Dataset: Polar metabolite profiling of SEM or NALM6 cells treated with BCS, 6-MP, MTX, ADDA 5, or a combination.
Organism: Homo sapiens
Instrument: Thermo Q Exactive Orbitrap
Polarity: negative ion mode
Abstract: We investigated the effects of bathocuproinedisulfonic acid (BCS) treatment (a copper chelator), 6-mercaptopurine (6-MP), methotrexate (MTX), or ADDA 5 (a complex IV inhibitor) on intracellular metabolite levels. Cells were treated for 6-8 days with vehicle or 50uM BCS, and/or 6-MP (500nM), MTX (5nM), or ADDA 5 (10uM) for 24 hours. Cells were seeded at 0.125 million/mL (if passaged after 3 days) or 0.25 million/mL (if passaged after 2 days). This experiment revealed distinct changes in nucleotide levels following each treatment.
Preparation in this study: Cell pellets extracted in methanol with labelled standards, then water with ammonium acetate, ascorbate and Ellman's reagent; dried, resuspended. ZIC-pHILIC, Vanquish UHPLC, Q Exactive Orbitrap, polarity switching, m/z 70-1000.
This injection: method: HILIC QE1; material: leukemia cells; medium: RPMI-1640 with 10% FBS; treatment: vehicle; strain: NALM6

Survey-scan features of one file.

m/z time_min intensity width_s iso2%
345.002 4.50 2.5e6 6 -
263.972 4.50 2.0e6 6 -
257.933 4.50 1.3e6 10 -
364.992 4.50 1.3e6 8 -
201.992 4.55 8.8e6 10 -
245.972 4.55 8.5e6 3 -
151.981 4.55 7.8e6 29 -
309.985 4.55 7.6e6 13 -
262.989 4.55 6.2e6 3 -
154.985 4.55 5.7e6 29 -
229.959 4.55 5.6e6 8 -
155.976 4.55 4.8e6 10 -
398.957 4.55 4.4e6 2 -
207.983 4.55 4.1e6 6 -
307.000 4.55 3.8e6 12 -
154.996 4.55 3.3e6 16 -
258.093 4.55 3.3e6 3 -
256.975 4.55 3.2e6 7 -
200.013 4.55 3.1e6 8 -
205.974 4.55 3.0e6 10 -
138.980 4.55 2.9e6 5 -
173.007 4.55 2.7e6 6 -
212.018 4.55 2.7e6 27 -
395.177 4.55 2.6e6 3 -
335.017 4.55 2.4e6 4 -
228.008 4.55 2.4e6 3 -
123.986 4.55 2.3e6 6 -
154.981 4.55 2.2e6 10 -
232.986 4.55 2.2e6 3 -
184.023 4.55 1.8e6 8 -
198.015 4.55 1.5e6 8 -
258.000 4.57 9.2e6 13 -
228.979 4.57 5.3e6 13 -
233.977 4.57 3.1e6 6 -
416.947 4.57 5.5e5 6 -
215.995 4.58 6.8e6 29 -
138.002 4.58 4.5e6 16 -
198.002 4.58 4.2e6 27 -
174.002 4.58 3.0e6 8 -
257.872 4.58 2.5e6 15 -
130.087 4.58 2.1e6 18 -
176.984 4.58 1.9e6 8 -
307.010 4.58 1.2e6 8 -
286.972 4.58 7.9e5 6 -
244.008 4.58 7.6e5 7 -
395.941 4.60 2.0e6 8 -
396.934 4.60 9.6e5 8 -
642.949 4.60 6.5e5 6 -
310.987 4.60 5.3e5 6 -
275.973 4.61 6.7e6 13 -
305.971 4.61 6.3e6 5 -
261.974 4.61 5.2e6 13 -
228.997 4.61 4.7e6 5 -
188.984 4.61 4.4e6 10 -
278.984 4.61 4.2e6 3 -
234.970 4.61 3.6e6 4 -
277.990 4.61 3.6e6 8 -
225.997 4.61 3.5e6 7 -
236.969 4.61 3.2e6 12 -
139.023 4.61 3.0e6 24 -
226.010 4.61 2.7e6 5 -
274.001 4.61 1.5e6 3 -
230.975 4.61 1.3e6 6 -
305.979 4.61 1.2e6 3 -
302.015 4.61 1.1e6 3 -
288.975 4.61 1.0e6 4 -
586.993 4.63 7.2e5 6 -
349.980 4.63 9.1e5 5 -
348.973 4.63 6.0e5 5 -
244.974 4.66 6.8e6 3 -
278.984 4.66 6.5e6 4 -
398.956 4.66 6.5e6 3 -
230.982 4.66 6.5e6 3 -
277.996 4.66 6.4e6 3 -
321.985 4.66 5.4e6 3 -
228.979 4.66 5.0e6 3 -
395.008 4.66 4.2e6 3 -
395.995 4.66 2.9e6 3 -
94.996 4.66 2.4e6 18 -
345.002 4.66 2.2e6 3 -
335.017 4.66 2.1e6 4 -
243.990 4.66 1.9e6 21 -
394.901 4.66 1.8e6 8 -
259.922 4.66 1.4e6 8 -
260.969 4.71 3.5e6 7 -
394.916 4.71 3.3e6 16 -
201.021 4.71 4.3e6 29 -
228.997 4.71 4.2e6 5 -
234.970 4.71 4.1e6 4 -
225.997 4.71 3.7e6 4 -
263.972 4.71 1.5e6 4 -
301.012 4.73 7.2e6 3 -
277.996 4.74 7.1e6 4 -
398.955 4.74 6.5e6 4 -
321.985 4.74 6.4e6 3 -
162.002 4.74 6.3e6 18 -
189.992 4.74 6.0e6 18 -
154.963 4.74 5.5e6 27 -
641.945 4.74 5.1e6 5 -
197.977 4.74 4.5e6 6 -
188.984 4.74 4.4e6 19 -
177.979 4.74 4.4e6 29 -
214.987 4.74 4.2e6 19 -
394.757 4.74 2.8e6 7 -
626.953 4.74 2.3e6 3 -
200.013 4.74 2.2e6 18 -
259.963 4.74 2.2e6 7 -
230.995 4.74 2.1e6 6 -
345.002 4.74 2.0e6 3 -
237.977 4.74 1.7e6 2 -
244.008 4.74 1.4e6 2 -
175.010 4.77 7.3e6 27 -
259.966 4.77 2.0e6 5 -
308.991 4.79 8.0e6 3 -
228.979 4.79 7.4e6 3 -
277.975 4.79 7.3e6 3 -
275.973 4.79 5.4e6 3 -
206.990 4.79 4.9e6 29 -
307.004 4.79 4.7e6 13 -
258.004 4.79 4.0e6 3 -
256.975 4.79 3.5e6 3 -
235.978 4.79 3.1e6 3 -
236.969 4.79 3.0e6 3 -
220.974 4.79 2.7e6 5 -
353.975 4.79 2.7e6 14 -
243.985 4.79 2.5e6 6 -
130.087 4.79 1.8e6 6 -
202.014 4.79 1.8e6 8 -
310.977 4.79 1.7e6 3 -
174.015 4.79 1.6e6 6 -
302.015 4.79 1.5e6 3 -
394.751 4.79 1.5e6 5 -
206.974 4.79 1.1e6 8 -
348.974 4.79 8.4e5 5 -
395.995 4.81 2.3e6 13 -
395.172 4.81 1.8e6 5 -
304.979 4.85 8.0e6 10 -
112.987 4.85 7.6e6 13 -
212.984 4.85 7.4e6 29 -
309.985 4.85 7.3e6 10 -
261.974 4.85 6.8e6 8 -
277.975 4.85 6.7e6 3 -
398.968 4.85 5.4e6 3 -
306.967 4.85 5.0e6 10 -
228.997 4.85 4.9e6 3 -
307.000 4.85 4.1e6 5 -
236.969 4.85 2.9e6 10 -
795.938 4.85 2.8e6 11 -
173.007 4.85 2.5e6 18 -
178.987 4.85 2.1e6 14 -
138.968 4.85 1.9e6 6 -
364.062 4.85 1.8e6 8 -
153.988 4.85 1.5e6 6 -
396.935 4.85 1.5e6 7 -
237.977 4.85 1.2e6 6 -
124.994 4.87 9.4e6 18 -
135.986 4.87 6.5e6 19 -
202.987 4.87 3.1e6 18 -
78.906 4.87 2.9e6 14 -
201.002 4.90 7.9e6 29 -
395.000 4.90 6.4e6 8 -
275.973 4.90 5.7e6 6 -
305.971 4.90 4.9e6 6 -
260.969 4.90 4.6e6 6 -
174.002 4.90 3.6e6 18 -
333.043 4.90 3.4e6 6 -
120.999 4.90 2.7e6 11 -
164.018 4.90 2.6e6 16 -
226.009 4.90 2.0e6 5 -
214.995 4.90 1.9e6 14 -
305.979 4.90 1.4e6 3 -
147.015 4.90 1.3e6 6 -
262.977 4.90 1.3e6 3 -
108.022 4.90 1.2e6 6 -
309.993 4.90 8.5e5 3 -
256.974 4.92 2.5e6 6 -
199.983 4.93 7.6e6 33 -
171.015 4.93 6.9e6 19 -
812.921 4.93 6.0e6 11 -
134.007 4.93 4.5e6 18 -
164.989 4.93 4.3e6 13 -
272.003 4.93 4.3e6 6 -
436.046 4.93 4.1e6 10 -
208.974 4.93 3.8e6 18 -
257.871 4.93 3.2e6 5 -
234.985 4.93 3.2e6 10 -
290.991 4.93 2.9e6 6 -
168.046 4.93 2.8e6 8 -
257.960 4.93 2.8e6 7 -
138.991 4.93 2.8e6 6 -
197.481 4.93 2.7e6 8 -
126.986 4.93 2.6e6 24 -
232.986 4.93 2.5e6 6 -
235.978 4.93 2.3e6 10 -
263.972 4.93 2.3e6 5 -
413.084 4.93 2.1e6 6 -
367.007 4.93 1.9e6 4 -
183.995 4.93 1.8e6 8 -
460.962 4.93 1.7e6 6 -
218.990 4.93 1.5e6 6 -
